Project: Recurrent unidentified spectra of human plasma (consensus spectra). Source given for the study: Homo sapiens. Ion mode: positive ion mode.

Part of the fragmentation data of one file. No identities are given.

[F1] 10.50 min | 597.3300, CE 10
596.9632; 9
597.3297; 1000

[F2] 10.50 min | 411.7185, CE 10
370.9569; 5
411.7182; 1000

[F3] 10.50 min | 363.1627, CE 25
80.9479; 13
90.9767; 20
175.0343; 14
271.0969; 16
281.0809; 19
290.0017; 11
299.0913; 179
300.0946; 16
305.1571; 41
308.0120; 16
317.1017; 71
321.2100; 16
339.2206; 25
363.1623; 1000

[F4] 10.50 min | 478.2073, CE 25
213.0909; 1000
214.0944; 98

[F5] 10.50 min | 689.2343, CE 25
299.0916; 140
317.1020; 54
429.0967; 209
447.1072; 141
465.1182; 61
487.1858; 81
505.1967; 1000
506.1999; 120
523.2073; 202
541.0187; 49

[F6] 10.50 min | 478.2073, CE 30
213.0910; 1000
214.0943; 98

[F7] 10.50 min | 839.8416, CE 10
673.0610; 16
830.8373; 13
839.8403; 1000

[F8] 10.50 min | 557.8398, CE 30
154.0862; 429
171.1128; 1000
172.0968; 802
189.1233; 120
263.1601; 131
299.1602; 67
315.1967; 110
342.2021; 318
359.2286; 84
400.2497; 323
400.7513; 119
433.2658; 95
485.3030; 122
485.8043; 61

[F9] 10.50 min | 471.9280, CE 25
84.0809; 75
86.0966; 1000
87.1000; 51
90.0551; 143
129.1024; 56
147.0765; 93
157.1336; 254
185.1285; 133

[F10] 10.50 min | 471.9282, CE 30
84.0810; 135
86.0967; 1000
87.1001; 50
90.0552; 136
102.0552; 30
129.1025; 138
147.0765; 98
157.1337; 168
185.1287; 78
319.1250; 39
448.1683; 39

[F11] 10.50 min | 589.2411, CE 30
60.0418; 331
76.0368; 149
84.0419; 183
102.0525; 499
126.0527; 122
154.0476; 214
171.0743; 234
187.0693; 428
189.0850; 1000
217.0800; 635
410.1625; 217
511.2113; 145
554.2265; 148
589.2406; 266

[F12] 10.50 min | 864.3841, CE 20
72.0798; 294
120.0798; 148
173.0912; 373
187.0704; 846
201.0861; 482
205.0810; 765
217.0810; 307
276.1182; 506
284.1597; 171
302.1339; 514
346.1238; 155
377.1660; 1000
476.2343; 145
577.2825; 137

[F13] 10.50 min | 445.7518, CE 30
60.0447; 1000
84.0447; 287
84.0810; 304
86.0967; 299
101.0712; 214
106.0501; 282
120.0809; 540
126.0551; 417
129.1024; 859
154.0500; 207
171.0766; 283
189.0871; 835
217.0820; 278
221.1286; 746

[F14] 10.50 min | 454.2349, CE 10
70.0654; 470
86.0967; 243
327.1473; 93
383.2205; 590
383.8893; 140
386.8823; 111
392.8866; 151
393.2216; 42
397.1900; 71
413.2659; 68
420.9153; 84
421.2490; 59
430.2470; 73
454.2350; 1000

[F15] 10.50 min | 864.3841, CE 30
72.0799; 646
74.0591; 214
120.0799; 497
145.0963; 263
173.0912; 646
173.1276; 252
187.0705; 1000
189.0862; 358
201.0862; 441
201.1225; 203
205.0811; 336
217.0811; 547
284.1598; 323
302.1340; 210

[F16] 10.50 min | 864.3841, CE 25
72.0799; 515
120.0799; 291
145.0963; 157
173.0912; 568
187.0705; 1000
189.0862; 214
201.0862; 510
201.1225; 172
205.0811; 557
217.0811; 440
276.1183; 283
284.1598; 328
302.1340; 379
377.1660; 378

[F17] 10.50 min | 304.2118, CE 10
85.0281; 10
245.1381; 14
304.2117; 1000

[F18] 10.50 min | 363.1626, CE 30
80.9477; 16
90.9767; 24
271.0966; 43
281.0810; 22
289.1074; 20
290.0011; 25
299.0913; 184
305.1569; 148
308.0118; 29
309.9919; 14
317.1020; 55
321.2097; 14
339.2200; 29
363.1623; 1000

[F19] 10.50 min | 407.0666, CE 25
82.0653; 1000
94.0653; 111
105.0336; 165
123.1043; 348
124.0758; 137
221.0135; 176
239.0240; 189
299.0605; 143
318.0424; 277
343.0500; 145
347.8193; 109
361.0609; 293
365.8299; 240
389.0557; 203

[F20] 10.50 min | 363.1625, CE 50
56.9648; 763
70.0650; 142
84.9596; 213
158.0122; 426
176.9382; 180
188.0591; 137
206.0699; 243
224.0803; 199
263.9856; 230
271.0964; 304
281.9960; 455
299.0910; 466
305.1567; 1000
363.1622; 209

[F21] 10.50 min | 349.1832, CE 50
56.0493; 50
56.9648; 134
69.0699; 72
70.0650; 79
72.0806; 42
74.0601; 327
84.0806; 46
84.9596; 105
86.0961; 36
102.9699; 37
120.0804; 44
130.1225; 188
179.0369; 241
349.1829; 1000

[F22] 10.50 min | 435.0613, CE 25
82.0653; 1000
123.1043; 434
124.0758; 185
167.0942; 112
168.1020; 211
221.0134; 187
239.0240; 233
242.0111; 184
285.0294; 743
299.0603; 171
303.0401; 309
343.0501; 276
361.0609; 409
389.0556; 421

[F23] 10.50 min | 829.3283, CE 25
56.0500; 142
259.0749; 126
259.0925; 69
277.0855; 700
388.1173; 1000
389.1201; 72
390.1694; 253
406.1277; 218
453.1614; 89
489.1650; 71
499.1495; 105
517.1597; 585
535.1702; 229
620.2594; 73

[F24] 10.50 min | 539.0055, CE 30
110.0696; 641
186.1223; 809
379.0346; 537
481.2242; 241
481.4748; 286
485.7269; 644
485.9773; 641
486.2280; 326
512.9908; 275
513.2404; 295
531.5031; 251
531.7540; 227
534.7508; 261
539.0049; 1000

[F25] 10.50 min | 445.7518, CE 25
60.0447; 768
74.0603; 113
84.0446; 129
86.0966; 138
106.0501; 267
120.0810; 191
126.0551; 267
129.1024; 338
154.0500; 229
171.0765; 274
189.0871; 1000
217.0820; 405
221.0768; 128
221.1286; 603

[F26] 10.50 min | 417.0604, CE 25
110.0712; 411
135.0027; 111
175.0340; 196
236.0231; 268
246.0072; 120
254.0333; 124
260.0232; 191
264.0182; 133
278.0339; 271
288.0177; 383
306.0283; 1000
314.0335; 138
316.0123; 130
334.0229; 575

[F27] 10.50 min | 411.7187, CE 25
70.0638; 396
84.0795; 172
110.0701; 624
120.0796; 90
129.1011; 157
147.1117; 114
226.1542; 113
244.1649; 434
257.1390; 147
275.9905; 96
285.1341; 216
342.9629; 68
370.9568; 55
411.7183; 1000

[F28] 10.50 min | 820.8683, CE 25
72.0803; 522
74.0595; 179
102.0544; 139
120.0803; 264
145.0967; 149
173.0916; 524
187.0709; 1000
201.0866; 509
201.1229; 141
205.0815; 481
276.1186; 242
284.1601; 307
302.1343; 318
377.1663; 280

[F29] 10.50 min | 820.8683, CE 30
72.0803; 657
74.0596; 290
102.0545; 188
120.0803; 478
129.1017; 172
145.0967; 245
173.0916; 598
173.1280; 221
187.0709; 1000
201.0866; 433
201.1229; 170
205.0815; 294
284.1601; 296
302.1343; 172

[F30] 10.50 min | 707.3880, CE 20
189.0161; 10
265.1161; 41
287.0978; 24
319.1254; 19
442.9702; 18
448.1671; 18
576.2622; 11
605.8417; 31
689.3326; 18
698.3846; 11
707.3881; 1000

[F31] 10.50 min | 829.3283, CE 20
277.0854; 356
388.1173; 562
390.1693; 242
406.1278; 236
489.1650; 74
499.1483; 70
517.1597; 1000
518.1626; 92
535.1704; 410
571.2436; 82
584.2530; 65
620.2593; 196
630.2437; 302
648.2545; 487

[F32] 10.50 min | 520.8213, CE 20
171.1128; 217
172.0968; 120
189.1236; 68
264.2686; 99
299.1604; 61
359.2289; 47
363.2311; 99
426.7627; 146
447.7914; 34
448.2842; 125
448.7864; 53
511.8157; 192
512.3164; 76
520.8216; 1000

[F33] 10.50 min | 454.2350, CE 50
70.0654; 1000
84.0447; 234
84.0811; 280
86.0966; 263
102.0552; 154
110.0716; 352
129.1024; 147
141.0660; 88
159.0763; 88
166.0611; 81
234.1239; 73
251.1504; 213
267.1092; 66
380.1934; 101

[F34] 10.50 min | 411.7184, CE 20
70.0639; 76
84.0795; 28
110.0701; 137
129.1012; 33
138.0650; 17
147.1118; 23
226.1542; 26
244.1649; 93
257.1393; 30
275.9907; 68
285.1341; 55
331.9487; 24
370.9557; 20
411.7183; 1000

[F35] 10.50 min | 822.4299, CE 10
275.9914; 21
822.4287; 1000

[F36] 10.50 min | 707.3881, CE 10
178.2312; 8
265.1161; 17
688.3308; 14
689.3344; 20
707.3890; 1000

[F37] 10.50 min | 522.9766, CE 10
275.9904; 15
443.0188; 83
522.9758; 1000

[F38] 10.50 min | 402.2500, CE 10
178.2309; 6
190.0831; 16
280.0528; 13
356.0842; 33
361.0135; 8
361.0600; 9
378.8585; 9
402.2498; 1000

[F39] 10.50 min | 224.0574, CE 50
56.0496; 49
56.9650; 1000
67.0544; 39
69.0700; 47
81.0700; 41
84.0446; 735
84.9599; 49
86.0966; 471
113.9638; 77
131.9744; 72
132.9588; 121
149.0233; 77
155.9747; 81
158.0125; 59

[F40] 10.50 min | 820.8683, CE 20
72.0800; 317
120.0800; 137
173.0913; 384
187.0706; 1000
201.0863; 547
205.0812; 791
259.0919; 153
276.1184; 536
284.1599; 171
302.1341; 521
377.1661; 919
378.1695; 120
476.2347; 122
674.3065; 126

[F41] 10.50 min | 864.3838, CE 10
187.0699; 21
205.0804; 35
276.1177; 44
302.1333; 10
346.1233; 9
377.1655; 171
378.1691; 19
476.2342; 20
577.2820; 47
753.3412; 14
762.3460; 11
826.8669; 30
827.3671; 16
864.3833; 1000

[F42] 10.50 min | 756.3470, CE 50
56.0486; 139
72.0800; 808
74.0592; 472
76.0385; 137
84.0436; 792
84.0800; 1000
102.0542; 426
120.0800; 998
129.1014; 842
140.0698; 146
145.0964; 374
173.0913; 339
173.1277; 284
187.0706; 560

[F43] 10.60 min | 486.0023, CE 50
70.0643; 667
72.0800; 468
86.0956; 396
87.0545; 101
88.0385; 175
101.0702; 101
110.0705; 1000
112.0862; 159
115.0858; 203
120.0800; 165
127.0859; 109
132.1012; 119
155.0808; 212
219.1235; 164

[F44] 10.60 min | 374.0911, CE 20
124.1116; 222
168.1015; 546
169.1049; 28
224.0591; 71
244.9291; 66
252.0540; 375
269.0741; 30
270.0647; 223
311.0913; 81
328.0854; 813
329.0872; 60
346.0961; 593
347.0995; 51
374.0910; 1000

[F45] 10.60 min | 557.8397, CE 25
154.0861; 180
171.1127; 1000
172.0968; 669
189.1233; 144
263.1600; 165
299.1599; 152
342.2019; 234
359.2287; 125
400.2496; 350
400.7514; 133
463.7811; 221
485.3028; 185
548.8348; 131
557.8394; 437

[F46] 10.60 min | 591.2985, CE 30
86.0967; 1000
147.0766; 78
159.0766; 139
175.0715; 295
187.0715; 558
187.1079; 82
201.1236; 137
205.1184; 171
256.1291; 95
272.1605; 93
292.1504; 98
300.1555; 326
369.1767; 97
387.1873; 84

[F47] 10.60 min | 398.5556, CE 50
62.9820; 70
70.0654; 1000
84.0446; 111
84.0810; 309
86.0966; 248
101.0711; 53
110.0715; 574
129.1024; 132
169.0557; 51
194.0925; 50
239.1140; 92
249.0982; 48
267.1088; 130
362.1822; 78

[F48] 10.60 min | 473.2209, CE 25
72.0810; 86
86.0966; 131
118.0864; 53
120.0808; 41
166.1591; 86
373.1827; 52
383.7083; 41
415.7071; 40
416.6788; 61
437.1808; 46
441.2215; 826
441.7229; 335
442.2244; 58
473.2207; 1000

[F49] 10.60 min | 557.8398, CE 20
171.1128; 216
172.0969; 128
189.1234; 52
263.1602; 52
299.1599; 68
342.2020; 68
359.2290; 36
400.2497; 66
463.7813; 109
464.2828; 49
485.3028; 63
548.8343; 111
549.3365; 72
557.8395; 1000

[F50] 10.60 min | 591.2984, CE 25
86.0968; 1000
175.0715; 461
187.0715; 718
201.1235; 197
205.1185; 256
256.1292; 174
272.1605; 201
274.1398; 137
292.1504; 401
300.1554; 943
343.1248; 142
369.1767; 242
387.1874; 416
456.2089; 170

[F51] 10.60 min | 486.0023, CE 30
70.0649; 150
72.0806; 523
86.0962; 1000
87.0551; 210
88.0391; 472
101.0708; 142
110.0711; 738
115.0864; 148
132.1017; 678
155.0813; 133
186.1235; 325
225.0980; 171
333.1666; 158
351.1774; 221

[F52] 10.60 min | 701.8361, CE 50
70.0632; 1000
101.0691; 77
112.0850; 249
115.0848; 194
120.0790; 245
129.0641; 87
155.0797; 124
173.0904; 258
183.0747; 272
212.1014; 113
227.1123; 88
283.1386; 185
284.1333; 93
311.1336; 200

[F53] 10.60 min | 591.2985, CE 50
60.0447; 83
72.0811; 88
86.0967; 1000
102.0552; 57
118.0865; 77
129.0661; 42
141.0660; 67
147.0766; 89
159.0766; 371
159.1130; 57
187.0714; 135
205.1184; 47
268.9422; 53
286.9527; 39

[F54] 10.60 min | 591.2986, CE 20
86.0967; 410
175.0715; 256
187.0715; 326
272.1607; 135
292.1504; 711
300.1554; 1000
343.1248; 135
369.1768; 196
387.1874; 844
405.2342; 174
456.2087; 450
474.2189; 146
555.2770; 211
591.2977; 214

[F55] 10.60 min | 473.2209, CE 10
86.0966; 16
118.0864; 13
388.0981; 8
413.0652; 15
473.2206; 1000

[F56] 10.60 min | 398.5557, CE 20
70.0653; 1000
71.0687; 40
84.0446; 39
84.0810; 33
86.0966; 214
110.0714; 37
229.1547; 126
232.9797; 154
267.1088; 41
272.0826; 78
295.9600; 33
335.1165; 49
353.1272; 73

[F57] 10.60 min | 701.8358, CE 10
312.1182; 6
701.8348; 1000

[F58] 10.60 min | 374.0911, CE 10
124.1109; 5
168.1009; 10
244.9285; 8
252.0536; 10
270.0640; 6
288.9552; 10
311.0910; 36
328.0852; 33
329.1029; 14
332.9469; 5
334.1068; 9
346.0960; 25
374.0909; 1000

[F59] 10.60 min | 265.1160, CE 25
58.0642; 182
72.0799; 206
84.9589; 183
135.0022; 371
152.0313; 873
169.9324; 418
182.9018; 207
210.0358; 230
218.9120; 142
223.9189; 100
237.9081; 299
241.8761; 126
241.9176; 143
265.1169; 1000

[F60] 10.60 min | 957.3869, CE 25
258.1088; 173
259.0750; 352
277.0856; 1000
370.1247; 282
387.1515; 228
388.1174; 493
390.1695; 302
406.1280; 375
499.1477; 158
516.1759; 145
517.1597; 774
645.2181; 193
646.2018; 402
663.2290; 175

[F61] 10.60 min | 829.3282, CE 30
56.0500; 274
86.0969; 81
213.0874; 78
249.0906; 87
259.0749; 240
259.0926; 104
277.0855; 707
324.1191; 121
370.1057; 104
388.1173; 1000
390.1694; 155
406.1279; 179
453.1616; 109
517.1597; 151

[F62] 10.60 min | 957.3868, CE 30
102.0554; 213
213.0872; 251
240.0981; 233
241.0821; 308
259.0749; 599
277.0855; 1000
324.1189; 193
369.1408; 184
370.1247; 471
387.1516; 213
388.1172; 529
390.1695; 198
406.1279; 235
517.1594; 453

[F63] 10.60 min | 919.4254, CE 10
860.9801; 11
919.4243; 1000

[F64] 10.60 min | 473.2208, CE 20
72.0810; 33
86.0967; 37
102.0550; 12
118.0863; 22
120.0810; 10
166.1593; 8
413.0646; 8
416.6786; 13
427.7098; 8
437.1807; 14
441.2215; 196
441.7232; 77
442.2235; 11
473.2208; 1000

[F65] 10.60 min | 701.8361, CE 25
135.0004; 5
173.0898; 20
190.0816; 6
311.1331; 13
312.1188; 14
382.1710; 6
615.7930; 41
616.2936; 16
616.7939; 6
701.8353; 1000

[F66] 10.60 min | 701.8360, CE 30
70.0626; 32
112.0844; 15
173.0899; 107
283.1382; 44
311.1333; 93
312.1187; 20
329.1910; 15
382.1706; 29
601.7940; 21
602.2958; 14
615.7929; 104
616.2937; 67
616.7942; 14
701.8352; 1000

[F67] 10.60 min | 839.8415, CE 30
129.0986; 854
187.0680; 278
230.1467; 432
231.0944; 300
259.0894; 257
688.7841; 290
710.7979; 354
808.8221; 533
809.3236; 413
817.8278; 616
818.3286; 466
830.8353; 622
831.3360; 484
839.8407; 1000

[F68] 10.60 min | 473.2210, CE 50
70.0654; 307
72.0810; 98
84.0447; 123
84.0810; 107
86.0967; 127
98.0967; 121
110.0966; 217
112.0871; 135
166.1592; 1000
167.1625; 100
223.1806; 279
239.1390; 121
251.1754; 148
380.2178; 128

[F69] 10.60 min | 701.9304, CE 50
60.0445; 287
70.0651; 382
84.0444; 194
84.0808; 213
86.0964; 394
102.0549; 131
110.0712; 1000
120.0807; 552
126.0549; 360
129.1021; 204
154.0498; 118
155.0814; 204
171.0763; 142
189.0869; 301

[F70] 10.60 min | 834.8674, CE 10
204.0831; 216
274.0889; 826
292.0995; 1000
293.1030; 124
454.1531; 148
657.2337; 125
759.5090; 119
786.3506; 132
786.5180; 316
786.6849; 419
786.8519; 330
787.0183; 217
787.1851; 124
834.8687; 586

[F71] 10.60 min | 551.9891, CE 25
82.0653; 235
166.0864; 226
168.1020; 1000
288.1233; 201
340.9041; 442
358.9151; 259
378.9192; 118
383.9463; 140
388.0479; 129
429.9509; 193
441.9663; 141
459.9776; 259
505.9850; 127
551.9889; 226

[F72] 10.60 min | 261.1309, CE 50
55.9334; 75
56.9639; 448
84.9589; 1000
93.0565; 148
102.9695; 151
111.8912; 281
129.9018; 433
143.8811; 101
147.9124; 339
165.9231; 331
175.9074; 76
183.9337; 111
193.9181; 87
261.1308; 178

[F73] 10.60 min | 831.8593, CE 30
72.0769; 328
74.0562; 315
84.0769; 238
102.0512; 255
129.0986; 1000
173.0887; 285
187.0680; 660
201.0838; 313
205.0786; 250
230.1468; 512
231.0944; 373
241.0786; 215
259.0894; 357
399.1462; 511

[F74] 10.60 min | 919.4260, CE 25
84.0766; 132
120.0768; 65
129.0982; 367
173.0883; 97
173.1247; 106
186.1200; 167
201.1198; 88
230.1461; 70
244.0893; 71
302.1318; 62
910.4203; 157
910.9187; 166
911.4173; 70
919.4252; 1000

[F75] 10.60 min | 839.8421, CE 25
80.9439; 35
710.7987; 66
711.3001; 36
802.3243; 60
802.8254; 39
808.8209; 63
809.3214; 57
817.8273; 195
818.3296; 137
822.3288; 37
830.8350; 263
831.3365; 178
831.8340; 46
839.8404; 1000

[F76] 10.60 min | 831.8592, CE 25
129.0985; 182
187.0679; 129
205.0784; 83
230.1469; 136
259.0895; 129
399.1465; 234
599.2639; 70
702.8147; 214
703.3170; 80
794.3433; 79
822.8527; 306
823.3535; 270
823.8542; 85
831.8579; 1000

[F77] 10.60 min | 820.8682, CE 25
72.0779; 573
120.0781; 246
173.0896; 602
187.0688; 1000
190.0813; 202
201.0846; 588
205.0795; 740
276.1168; 349
284.1583; 326
302.1326; 497
377.1647; 482
574.2466; 400
674.3070; 390
674.8063; 290

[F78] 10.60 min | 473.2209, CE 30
72.0811; 89
84.0810; 97
86.0968; 326
87.0794; 87
110.0714; 94
166.1592; 372
223.1807; 132
251.1753; 86
373.1826; 155
383.7083; 126
384.6800; 182
441.2215; 1000
441.7233; 388
473.2222; 267

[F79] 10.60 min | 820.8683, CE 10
187.0708; 49
201.0864; 13
205.0812; 65
259.0920; 9
276.1185; 63
302.1341; 21
377.1661; 213
378.1695; 22
476.2348; 21
577.2826; 38
709.8243; 9
783.3519; 22
783.8530; 14
820.8676; 1000

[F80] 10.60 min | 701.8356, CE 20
312.1189; 13
615.7915; 9
616.2942; 5
701.8351; 1000

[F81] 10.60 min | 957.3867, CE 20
277.0856; 461
388.1173; 260
390.1696; 268
406.1277; 302
501.2010; 195
517.1598; 561
534.1870; 231
645.2187; 159
646.2023; 1000
663.2284; 389
758.3017; 175
759.2875; 235
776.3128; 520
939.3744; 170

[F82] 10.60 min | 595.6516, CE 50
56.0491; 133
60.0440; 171
70.0647; 116
84.0440; 217
84.0804; 561
88.0389; 167
101.0704; 118
102.0547; 193
110.0710; 1000
116.0702; 138
120.0804; 567
127.0498; 556
129.1019; 524
221.1283; 115

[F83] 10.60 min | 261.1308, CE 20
120.0807; 5
237.9083; 15
261.1308; 1000

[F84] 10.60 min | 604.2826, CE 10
229.1185; 30
247.1289; 101
259.0925; 15
358.1608; 120
376.1716; 71
413.2658; 11
487.2032; 316
488.2063; 33
586.2720; 67
587.2745; 11
604.2821; 1000

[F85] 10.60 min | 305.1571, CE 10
175.0341; 13
305.1570; 1000

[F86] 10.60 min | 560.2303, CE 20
102.0544; 55
187.0708; 43
231.0970; 40
241.0814; 45
259.0921; 50
410.1631; 80
410.6644; 31
548.2224; 37
548.5550; 36
554.2263; 1000
554.5605; 813
554.8948; 359
555.2288; 98
560.2298; 928

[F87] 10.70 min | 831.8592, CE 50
56.0493; 149
72.0806; 378
74.0598; 387
84.0442; 813
84.0806; 786
102.0547; 464
120.0805; 235
129.1020; 1000
145.0969; 125
167.0813; 152
173.0918; 145
187.0711; 216
195.0762; 132
231.0974; 231

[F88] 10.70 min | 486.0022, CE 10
86.0955; 15
132.1011; 32
305.1586; 14
319.1557; 34
346.1608; 35
354.6744; 90
355.1755; 29
435.9020; 35
436.2352; 13
481.4995; 18
481.7485; 37
481.9977; 24
482.2483; 19
486.0022; 1000

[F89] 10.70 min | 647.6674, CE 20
110.0700; 35
186.1227; 118
214.1176; 47
333.1663; 30
351.1767; 97
576.6300; 157
576.9639; 135
577.2974; 58
577.6317; 25
641.6635; 25
641.9956; 37
642.3270; 54
642.6597; 31
647.6671; 1000

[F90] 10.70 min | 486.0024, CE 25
72.0805; 280
86.0962; 1000
87.0550; 210
88.0391; 484
101.0707; 134
110.0710; 275
115.0863; 122
129.0655; 109
132.1017; 872
186.1235; 289
261.1266; 108
305.1586; 253
333.1667; 100
351.1774; 174

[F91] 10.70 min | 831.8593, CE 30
72.0811; 314
74.0604; 335
84.0447; 243
84.0811; 257
102.0552; 267
129.1024; 1000
173.0923; 300
187.0715; 646
201.0871; 307
230.1501; 460
231.0977; 397
241.0820; 233
259.0925; 337
399.1485; 347
